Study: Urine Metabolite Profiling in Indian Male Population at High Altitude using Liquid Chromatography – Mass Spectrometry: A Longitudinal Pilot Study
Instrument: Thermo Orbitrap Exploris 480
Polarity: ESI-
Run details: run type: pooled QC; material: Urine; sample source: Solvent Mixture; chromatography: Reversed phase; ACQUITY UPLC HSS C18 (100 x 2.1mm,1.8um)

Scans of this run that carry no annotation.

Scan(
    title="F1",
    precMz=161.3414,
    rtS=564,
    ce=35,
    peaks=[(125.873,1000),(116.950,371),(101.024,380),(99.045,914),(59.014,559),(57.034,664)]
)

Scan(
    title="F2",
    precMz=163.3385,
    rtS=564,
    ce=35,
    peaks=[(158.073,390),(127.870,793),(120.045,875),(118.992,1000),(114.100,462),(111.976,439),(88.947,453),(87.107,415)]
)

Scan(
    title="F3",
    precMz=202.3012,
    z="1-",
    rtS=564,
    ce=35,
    peaks=[(166.833,283),(164.836,1000)]
)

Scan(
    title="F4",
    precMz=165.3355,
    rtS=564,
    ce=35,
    peaks=[(147.044,459),(136.932,464),(127.870,318),(121.065,325),(121.029,499),(101.024,490),(89.024,1000),(73.029,414),(71.014,840),(59.014,868)]
)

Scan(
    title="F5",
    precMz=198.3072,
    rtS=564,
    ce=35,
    peaks=[(162.839,1000),(160.842,365)]
)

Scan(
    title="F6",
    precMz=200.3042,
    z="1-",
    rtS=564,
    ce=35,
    peaks=[(164.836,928),(162.839,1000)]
)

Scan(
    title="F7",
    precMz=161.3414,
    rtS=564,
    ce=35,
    peaks=[(125.873,495),(99.045,855),(59.014,862),(57.034,1000)]
)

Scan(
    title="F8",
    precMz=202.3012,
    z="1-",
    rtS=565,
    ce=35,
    peaks=[(166.833,307),(164.836,1000)]
)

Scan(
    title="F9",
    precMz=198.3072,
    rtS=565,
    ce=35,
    peaks=[(162.839,1000),(160.842,340)]
)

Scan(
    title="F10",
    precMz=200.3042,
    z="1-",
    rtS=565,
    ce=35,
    peaks=[(164.836,1000),(162.839,971)]
)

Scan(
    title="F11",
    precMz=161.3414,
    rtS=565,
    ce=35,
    peaks=[(159.199,537),(136.929,530),(125.873,828),(103.083,467),(101.024,583),(99.045,1000),(59.014,934),(57.034,671)]
)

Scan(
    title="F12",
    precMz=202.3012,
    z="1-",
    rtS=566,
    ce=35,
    peaks=[(166.833,287),(164.836,1000)]
)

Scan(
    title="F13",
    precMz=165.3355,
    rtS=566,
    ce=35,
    peaks=[(147.045,579),(136.932,1000),(127.870,317),(121.065,284),(121.029,677),(101.024,617),(89.024,694),(85.029,346),(71.014,403),(59.014,945)]
)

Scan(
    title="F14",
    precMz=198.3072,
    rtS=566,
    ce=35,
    peaks=[(162.839,1000),(160.842,367)]
)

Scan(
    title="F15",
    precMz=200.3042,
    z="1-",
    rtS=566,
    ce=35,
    peaks=[(164.836,919),(162.839,1000)]
)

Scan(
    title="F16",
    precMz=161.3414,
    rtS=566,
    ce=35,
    peaks=[(126.977,317),(125.873,709),(121.854,305),(99.045,1000),(85.029,384),(74.028,299),(59.014,750),(57.034,786)]
)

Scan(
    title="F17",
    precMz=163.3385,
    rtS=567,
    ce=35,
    peaks=[(127.870,859),(118.992,1000),(64.037,371)]
)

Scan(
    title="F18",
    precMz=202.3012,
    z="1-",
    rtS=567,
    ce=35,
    peaks=[(166.833,313),(164.836,1000)]
)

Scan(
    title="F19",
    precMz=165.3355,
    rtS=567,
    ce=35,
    peaks=[(147.045,917),(136.932,432),(127.870,490),(121.029,436),(101.024,714),(89.024,992),(85.029,365),(73.029,418),(71.014,550),(59.014,1000)]
)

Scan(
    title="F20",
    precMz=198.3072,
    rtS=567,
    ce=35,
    peaks=[(162.839,1000),(160.842,367)]
)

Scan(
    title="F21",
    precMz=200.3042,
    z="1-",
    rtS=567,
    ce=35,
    peaks=[(164.836,903),(162.839,1000)]
)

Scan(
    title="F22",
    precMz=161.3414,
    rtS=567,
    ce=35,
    peaks=[(159.132,270),(125.873,762),(101.024,409),(99.045,1000),(83.036,282),(67.934,314),(59.014,566),(57.034,729)]
)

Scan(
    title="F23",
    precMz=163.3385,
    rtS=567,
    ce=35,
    peaks=[(127.870,1000),(118.992,870)]
)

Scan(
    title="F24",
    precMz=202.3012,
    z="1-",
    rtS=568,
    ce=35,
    peaks=[(166.833,280),(164.836,1000)]
)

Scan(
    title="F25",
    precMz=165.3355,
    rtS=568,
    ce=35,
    peaks=[(147.045,625),(129.867,340),(127.870,577),(121.049,350),(121.029,508),(101.024,610),(89.024,1000),(75.008,435),(71.014,460),(59.014,845)]
)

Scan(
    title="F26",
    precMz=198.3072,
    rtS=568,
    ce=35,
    peaks=[(162.839,1000),(160.842,354)]
)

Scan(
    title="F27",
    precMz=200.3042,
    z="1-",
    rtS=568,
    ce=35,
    peaks=[(164.836,819),(162.839,1000)]
)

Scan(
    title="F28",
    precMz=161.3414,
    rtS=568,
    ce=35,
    peaks=[(159.144,417),(159.113,340),(130.876,334),(125.873,591),(107.980,332),(99.045,1000),(74.930,357),(64.085,346),(59.014,855),(57.035,664)]
)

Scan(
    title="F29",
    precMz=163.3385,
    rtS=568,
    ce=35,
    peaks=[(127.870,612),(125.873,409),(120.045,574),(118.992,1000)]
)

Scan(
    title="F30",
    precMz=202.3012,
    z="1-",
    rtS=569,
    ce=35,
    peaks=[(166.833,287),(164.836,1000)]
)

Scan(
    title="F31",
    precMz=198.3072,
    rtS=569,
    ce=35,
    peaks=[(162.839,1000),(160.841,409)]
)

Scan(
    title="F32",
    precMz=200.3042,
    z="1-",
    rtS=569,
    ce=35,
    peaks=[(164.836,959),(162.839,1000)]
)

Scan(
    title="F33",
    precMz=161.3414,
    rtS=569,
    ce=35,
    peaks=[(159.162,400),(125.873,745),(101.024,618),(99.045,1000),(63.038,383),(59.014,895),(57.034,957)]
)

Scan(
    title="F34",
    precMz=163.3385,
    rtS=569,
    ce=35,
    peaks=[(149.046,331),(127.870,452),(118.992,1000),(115.041,348),(107.066,320),(87.049,343),(55.906,351),(51.017,379)]
)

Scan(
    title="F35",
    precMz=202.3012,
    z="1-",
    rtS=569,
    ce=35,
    peaks=[(166.833,323),(164.836,1000)]
)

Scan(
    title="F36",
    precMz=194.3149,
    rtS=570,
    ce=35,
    peaks=[(166.062,57),(160.841,88),(158.846,1000),(150.056,162),(93.034,46)]
)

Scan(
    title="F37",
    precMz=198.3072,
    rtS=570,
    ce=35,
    peaks=[(162.839,1000),(160.841,370)]
)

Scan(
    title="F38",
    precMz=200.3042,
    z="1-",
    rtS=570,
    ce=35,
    peaks=[(164.836,904),(162.839,1000)]
)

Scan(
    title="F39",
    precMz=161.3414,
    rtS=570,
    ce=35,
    peaks=[(125.873,792),(101.024,880),(99.045,1000),(70.072,440),(59.014,511)]
)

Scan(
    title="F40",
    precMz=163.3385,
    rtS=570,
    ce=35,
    peaks=[(127.870,721),(118.992,1000),(85.082,640),(78.941,740)]
)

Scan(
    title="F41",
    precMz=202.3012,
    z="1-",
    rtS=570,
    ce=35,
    peaks=[(166.833,347),(164.836,1000)]
)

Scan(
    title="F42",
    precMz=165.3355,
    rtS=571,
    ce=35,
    peaks=[(147.045,307),(136.932,364),(127.870,474),(121.029,585),(119.125,299),(101.024,566),(89.024,948),(73.029,496),(71.014,594),(59.014,1000)]
)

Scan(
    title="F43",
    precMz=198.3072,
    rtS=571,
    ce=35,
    peaks=[(162.839,1000),(160.841,381)]
)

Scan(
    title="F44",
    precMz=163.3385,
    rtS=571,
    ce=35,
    peaks=[(161.816,428),(159.027,566),(120.045,487),(118.992,1000)]
)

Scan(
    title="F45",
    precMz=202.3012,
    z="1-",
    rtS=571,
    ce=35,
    peaks=[(166.833,297),(164.836,1000)]
)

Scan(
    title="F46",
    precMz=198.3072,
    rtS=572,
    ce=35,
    peaks=[(162.839,1000),(160.841,374)]
)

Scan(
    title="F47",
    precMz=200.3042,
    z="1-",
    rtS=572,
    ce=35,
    peaks=[(164.836,875),(162.838,1000)]
)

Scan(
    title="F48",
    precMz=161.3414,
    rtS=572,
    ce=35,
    peaks=[(156.003,379),(125.873,592),(101.024,715),(99.045,1000),(95.921,431),(95.892,388),(81.899,341),(69.969,413),(59.014,608),(57.034,658)]
)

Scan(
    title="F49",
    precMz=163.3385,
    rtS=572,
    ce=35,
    peaks=[(127.870,502),(125.872,409),(120.045,501),(119.050,451),(118.992,1000),(117.985,339)]
)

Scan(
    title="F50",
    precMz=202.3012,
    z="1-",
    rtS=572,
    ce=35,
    peaks=[(166.833,308),(164.836,1000)]
)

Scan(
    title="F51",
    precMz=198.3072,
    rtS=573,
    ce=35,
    peaks=[(162.839,1000),(160.842,341)]
)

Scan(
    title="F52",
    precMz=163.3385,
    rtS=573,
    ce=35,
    peaks=[(151.152,370),(137.931,489),(127.869,470),(120.045,468),(119.908,439),(119.050,421),(118.992,1000)]
)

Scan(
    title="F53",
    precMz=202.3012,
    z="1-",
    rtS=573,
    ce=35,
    peaks=[(166.833,308),(164.836,1000)]
)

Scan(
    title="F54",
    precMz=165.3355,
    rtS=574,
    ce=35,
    peaks=[(147.044,642),(136.932,487),(127.870,678),(121.847,346),(121.029,749),(103.040,445),(89.944,375),(89.024,633),(71.014,557),(59.014,1000)]
)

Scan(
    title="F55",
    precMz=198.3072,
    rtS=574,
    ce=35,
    peaks=[(162.839,1000),(160.842,360)]
)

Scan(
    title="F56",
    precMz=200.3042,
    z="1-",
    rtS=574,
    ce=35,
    peaks=[(165.836,30),(164.836,958),(162.839,1000)]
)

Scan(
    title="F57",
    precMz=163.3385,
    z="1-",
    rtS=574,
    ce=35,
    peaks=[(159.114,455),(127.870,926),(118.992,1000),(90.933,442),(63.934,442)]
)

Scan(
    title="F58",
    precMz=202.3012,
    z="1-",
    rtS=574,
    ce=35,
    peaks=[(166.833,315),(164.836,1000)]
)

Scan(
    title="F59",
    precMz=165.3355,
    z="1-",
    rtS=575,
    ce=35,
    peaks=[(159.108,280),(125.133,279),(121.065,456),(121.029,493),(101.024,422),(89.024,581),(71.014,616),(59.014,1000)]
)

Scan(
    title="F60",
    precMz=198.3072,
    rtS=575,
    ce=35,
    peaks=[(162.839,1000),(160.842,386)]
)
